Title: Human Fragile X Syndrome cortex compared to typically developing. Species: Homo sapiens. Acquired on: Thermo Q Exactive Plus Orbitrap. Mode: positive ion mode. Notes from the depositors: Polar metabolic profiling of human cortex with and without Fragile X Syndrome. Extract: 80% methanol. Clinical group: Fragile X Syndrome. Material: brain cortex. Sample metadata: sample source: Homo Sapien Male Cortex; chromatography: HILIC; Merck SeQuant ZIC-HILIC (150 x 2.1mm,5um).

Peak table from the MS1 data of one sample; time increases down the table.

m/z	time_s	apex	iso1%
103.956	175	4.0e5	-
131.064	175	3.4e5	-
200.184	175	3.3e5	-
243.185	175	3.2e5	-
200.143	175	3.2e5	-
156.158	175	2.6e5	-
444.404	175	2.6e5	-
198.128	175	2.5e5	-
278.038	175	2.4e5	-
183.186	175	2.4e5	-
137.107	175	2.2e5	-
182.190	175	2.2e5	-
437.165	175	2.1e5	-
224.914	175	1.7e5	-
105.954	175	1.6e5	-
89.071	175	1.5e5	-
226.913	175	1.3e5	-
169.134	175	1.3e5	-
129.048	175	1.3e5	-
352.183	175	1.3e5	-
188.107	175	1.2e5	-
183.095	175	1.2e5	-
393.297	175	1.1e5	-
274.098	175	1.0e5	-
105.034	175	9.8e4	-
409.271	175	9.8e4	-
428.275	175	8.6e4	-
188.129	175	7.0e4	-
229.235	175	5.9e4	-
550.629	175	5.3e4	-
284.295	176	1.5e5	-
79.022	176	1.2e5	-
286.176	176	7.3e4	-
157.170	176	5.1e4	-
76.076	176	4.9e4	-
194.065	177	1.7e5	-
120.089	177	6.6e4	-
147.065	177	6.0e4	-
272.185	177	5.5e4	-
251.200	177	5.2e4	-
152.107	177	4.5e4	-
123.099	179	2.2e5	-
123.044	179	1.4e5	-
155.082	179	8.4e4	-
235.119	179	5.1e4	-
284.961	180	8.6e4	-
164.082	180	7.0e4	-
202.107	180	6.5e4	-
172.146	180	6.1e4	-
92.037	182	4.9e5	-
274.110	182	6.6e4	-
659.240	182	5.2e4	-
79.042	183	2.3e5	-
78.034	183	1.5e5	-
140.011	183	1.1e5	-
117.103	183	1.0e5	-
173.100	183	1.0e5	-
417.376	183	9.6e4	-
271.143	183	7.7e4	-
201.123	183	7.5e4	-
199.169	183	5.8e4	-
119.061	185	3.9e5	-
284.331	185	3.0e5	28
175.062	185	8.1e4	-
108.045	185	7.6e4	-
933.506	185	6.5e4	-
136.039	186	6.1e5	-
119.086	186	5.8e5	-
123.041	186	5.1e5	-
123.100	186	2.5e5	-
105.045	186	2.0e5	-
171.109	186	8.1e4	-
314.180	186	6.8e4	-
486.292	186	6.7e4	-
168.069	187	4.8e5	-
123.070	187	3.4e5	-
416.373	187	3.4e5	-
548.540	187	2.7e5	-
154.050	187	1.6e5	-
368.425	187	1.3e5	-
286.958	187	8.4e4	-
232.169	187	8.1e4	-
147.055	187	6.6e4	-
278.248	187	5.8e4	-
383.331	187	5.4e4	-
103.956	189	6.4e5	-
74.072	189	4.8e5	-
183.186	189	4.0e5	-
226.912	189	3.8e5	-
190.050	189	3.7e5	-
105.954	189	3.6e5	-
202.180	189	3.5e5	-
123.064	189	3.0e5	-
99.092	189	2.3e5	-
159.075	189	1.9e5	-
105.111	189	1.8e5	-
290.074	189	1.7e5	-
192.138	189	1.5e5	-
150.077	189	1.3e5	-
167.093	189	1.3e5	-
120.102	189	1.1e5	-
159.157	189	1.1e5	-
352.182	189	1.1e5	-
127.087	189	1.0e5	-
152.107	189	8.8e4	-
298.347	189	8.4e4	-
188.107	189	7.9e4	-
201.069	189	7.8e4	-
188.176	189	7.0e4	-
137.071	189	6.5e4	-
173.038	189	6.5e4	-
420.331	189	5.1e4	-
130.086	190	2.7e5	-
326.207	190	1.2e5	-
112.076	190	1.0e5	-
178.034	190	8.3e4	-
259.107	190	7.4e4	-
120.066	190	6.9e4	-
249.090	190	6.2e4	-
318.166	190	5.9e4	-
90.092	192	2.6e5	-
101.108	192	1.4e5	-
213.138	192	1.2e5	-
160.097	192	1.2e5	-
131.118	192	9.2e4	-
205.064	193	3.9e5	-
243.185	193	3.4e5	-
156.042	193	2.5e5	-
94.066	193	2.4e5	-
85.077	193	1.9e5	-
176.020	193	1.2e5	-
108.081	193	1.2e5	-
129.139	193	1.1e5	-
209.107	193	1.0e5	-
144.927	193	1.0e5	-
251.090	193	6.4e4	-
212.165	193	4.6e4	-
199.108	195	1.6e5	-
267.134	195	1.3e5	-
149.041	195	8.2e4	-
105.074	195	6.7e4	-
286.237	195	6.5e4	-
136.085	195	4.4e4	-
100.022	196	7.9e4	-
204.142	196	6.1e4	-
140.082	196	5.8e4	-
130.123	196	5.7e4	-
217.107	196	5.1e4	-
82.066	196	4.8e4	-
208.133	196	4.4e4	-
120.048	196	4.3e4	-
134.118	196	3.8e4	-
75.100	198	3.6e5	-
223.108	198	1.5e5	-
110.072	198	1.1e5	-
170.118	198	8.1e4	-
133.101	198	8.0e4	-
112.022	198	6.4e4	-
148.036	198	6.1e4	-
180.015	198	5.9e4	-
246.170	199	3.0e5	-
263.139	199	2.3e5	-
118.123	199	1.5e5	-
127.123	199	1.2e5	-
340.393	199	1.1e5	-
198.080	199	8.5e4	-
118.082	199	6.2e4	-
206.048	199	4.6e4	-
168.138	199	4.3e4	-
193.108	199	4.1e4	-
161.092	199	3.6e4	-
131.016	201	6.5e5	-
102.038	201	6.0e5	-
119.086	201	4.5e5	-
132.048	201	2.7e5	-
281.149	201	1.0e5	-
111.056	201	9.2e4	-
76.022	201	8.4e4	-
354.067	201	3.9e4	-
203.139	202	6.0e5	-
277.199	202	1.0e5	-
191.164	202	7.8e4	-
206.067	202	6.8e4	-
145.134	202	5.9e4	-
115.050	202	4.7e4	-
74.072	203	6.4e5	-
114.128	203	5.2e5	-
216.157	203	4.7e5	-
131.064	203	2.9e5	-
198.128	203	1.9e5	-
229.170	203	1.8e5	-
191.085	203	1.8e5	-
169.134	203	1.8e5	-
87.100	203	1.5e5	-
183.095	203	1.3e5	-
204.051	203	1.2e5	-
128.144	203	1.1e5	-
236.095	203	9.5e4	-
149.042	203	9.1e4	-
236.028	203	9.0e4	-
83.086	203	9.0e4	-
244.189	203	8.8e4	-
245.165	203	8.6e4	-
411.094	203	8.3e4	-
173.074	203	8.1e4	-
202.123	203	7.9e4	-
129.066	203	7.8e4	-
136.112	203	7.6e4	-
338.341	203	7.6e4	-
146.009	203	6.8e4	-
198.185	203	6.3e4	-
292.072	203	5.8e4	-
167.082	203	5.8e4	-
919.992	203	5.8e4	-
298.274	203	5.2e4	-
122.072	203	4.9e4	-
149.071	203	4.5e4	-
111.117	203	4.1e4	-
150.047	205	5.9e4	-
210.112	205	5.1e4	-
234.134	205	4.7e4	-
209.102	206	9.5e4	-
180.129	206	5.6e4	-
114.070	206	5.2e4	-
251.070	206	4.0e4	-
154.123	208	5.4e4	-
128.082	209	4.2e5	-
202.053	209	4.5e4	-
233.149	211	5.4e5	-
204.087	211	7.8e4	-
157.097	211	7.5e4	-
229.118	211	4.4e4	-
114.128	212	5.2e5	-
137.107	212	3.3e5	-
73.077	212	2.6e5	-
200.038	212	7.9e4	-
204.123	212	4.9e4	-
256.300	212	4.1e4	-
177.127	212	3.6e4	-
127.062	214	5.8e4	-
280.263	214	4.6e4	-
155.107	214	3.3e4	-
186.076	215	6.5e4	-
234.153	215	6.3e4	-
303.145	215	5.6e4	-
92.058	215	3.8e4	-
349.697	215	3.2e4	-
147.080	215	3.1e4	-
530.529	216	2.6e5	-
134.081	216	2.2e5	-
217.014	216	1.5e5	-
264.268	216	1.4e5	-
106.087	216	1.4e5	-
126.055	216	7.0e4	-
445.408	216	6.4e4	-
85.051	216	5.4e4	-
186.185	216	5.1e4	-
97.065	216	4.7e4	-
186.222	216	3.4e4	-
284.197	218	2.2e5	-
284.961	218	8.6e4	-
138.091	218	5.1e4	-
378.148	218	4.1e4	-
154.061	219	1.5e5	-
286.103	219	7.0e4	-
257.149	219	4.5e4	-
76.076	219	4.2e4	-
389.345	219	3.7e4	-
264.196	221	1.5e5	-
230.248	222	2.0e5	-
145.097	222	1.3e5	-
142.086	224	6.1e5	8
152.071	224	6.1e5	-
121.051	224	2.7e5	-
111.044	224	2.3e5	-
377.145	224	2.2e5	-
118.091	224	6.3e4	-
171.157	224	5.6e4	-
202.053	224	4.9e4	-
119.086	225	5.0e5	-
128.071	225	3.0e5	-
146.027	225	2.8e5	-
185.092	225	1.4e5	-
233.158	225	9.5e4	-
273.070	225	6.9e4	-
320.160	225	5.8e4	-
212.082	225	4.5e4	-
183.102	225	3.8e4	-
294.145	227	1.1e5	-
113.071	227	1.1e5	-
521.315	227	5.9e4	-
194.048	227	5.8e4	-
225.196	227	5.4e4	-
81.070	227	4.8e4	-
238.107	227	4.6e4	-
116.053	227	4.1e4	-
115.054	227	3.6e4	-
169.086	227	3.5e4	-
278.038	228	4.9e5	-
103.956	228	4.8e5	-
236.028	228	2.7e5	-
131.064	228	2.6e5	-
423.130	228	2.4e5	-
145.986	228	2.3e5	-
280.036	228	2.1e5	-
290.074	228	2.0e5	-
198.128	228	2.0e5	-
200.143	228	2.0e5	-
411.094	228	1.9e5	-
134.060	228	1.6e5	-
369.084	228	1.6e5	-
240.102	228	1.5e5	29
183.095	228	1.5e5	-
409.271	228	1.5e5	-
437.165	228	1.4e5	-
382.041	228	8.3e4	-
198.055	228	7.3e4	-
153.074	228	6.5e4	-
121.040	228	6.2e4	-
458.384	228	5.5e4	-
178.132	228	4.0e4	-
96.081	230	4.0e5	-
180.088	230	2.6e5	-
530.529	230	2.5e5	-
558.561	230	2.4e5	-
115.087	230	2.2e5	-
129.048	230	1.6e5	-
128.954	230	1.4e5	-
133.076	230	1.3e5	-
212.084	230	1.0e5	-
218.084	230	8.4e4	-
283.103	230	7.9e4	-
122.027	230	7.5e4	-
399.127	230	7.1e4	-
933.506	230	5.7e4	-
234.185	230	5.5e4	-
140.071	230	4.5e4	-
231.251	230	4.1e4	-
168.069	231	4.6e5	-
264.268	231	1.9e5	-
292.300	231	1.5e5	-
209.107	231	8.7e4	-
252.048	231	5.2e4	-
251.054	231	4.0e4	-
150.055	232	2.3e5	-
215.102	232	1.8e5	-
261.121	232	1.0e5	-
316.284	232	8.8e4	-
343.295	232	3.6e4	-
312.130	234	3.6e5	-
253.118	234	2.8e5	16
297.242	234	6.3e4	-
311.121	234	4.6e4	-
156.998	235	1.3e5	-
280.129	235	6.7e4	-
118.091	235	5.3e4	-
179.120	235	4.0e4	-
74.072	237	2.6e5	-
289.139	237	1.9e5	-
168.066	237	1.8e5	-
211.105	237	1.1e5	-
143.082	237	5.0e4	-
279.134	237	4.7e4	-
251.070	237	4.4e4	-
206.067	237	4.0e4	-
275.100	238	6.9e4	-
383.229	238	5.4e4	-
312.191	238	5.0e4	-
272.185	238	4.0e4	-
72.081	240	5.4e5	-
150.113	240	3.2e5	-
221.096	240	1.3e5	-
423.260	240	9.3e4	-
156.077	240	7.0e4	-
208.097	240	6.9e4	-
357.213	240	6.6e4	-
120.066	240	5.9e4	-
251.200	240	4.5e4	-
174.149	240	3.4e4	-
137.107	241	3.8e5	-
96.081	241	3.7e5	-
243.186	241	2.7e5	-
169.061	241	2.1e5	-
242.113	241	1.3e5	-
245.165	241	7.9e4	-
180.068	241	7.3e4	-
76.076	241	5.8e4	-
339.264	241	4.9e4	-
435.167	243	1.3e5	-
286.176	243	1.0e5	-
136.076	243	7.4e4	-
193.095	244	9.7e4	-
201.123	244	7.3e4	-
210.113	244	5.6e4	-
198.185	244	4.8e4	-
126.128	244	3.6e4	-
227.102	245	1.4e5	-
254.102	245	1.4e5	-
190.127	245	1.3e5	-
270.164	245	1.1e5	-
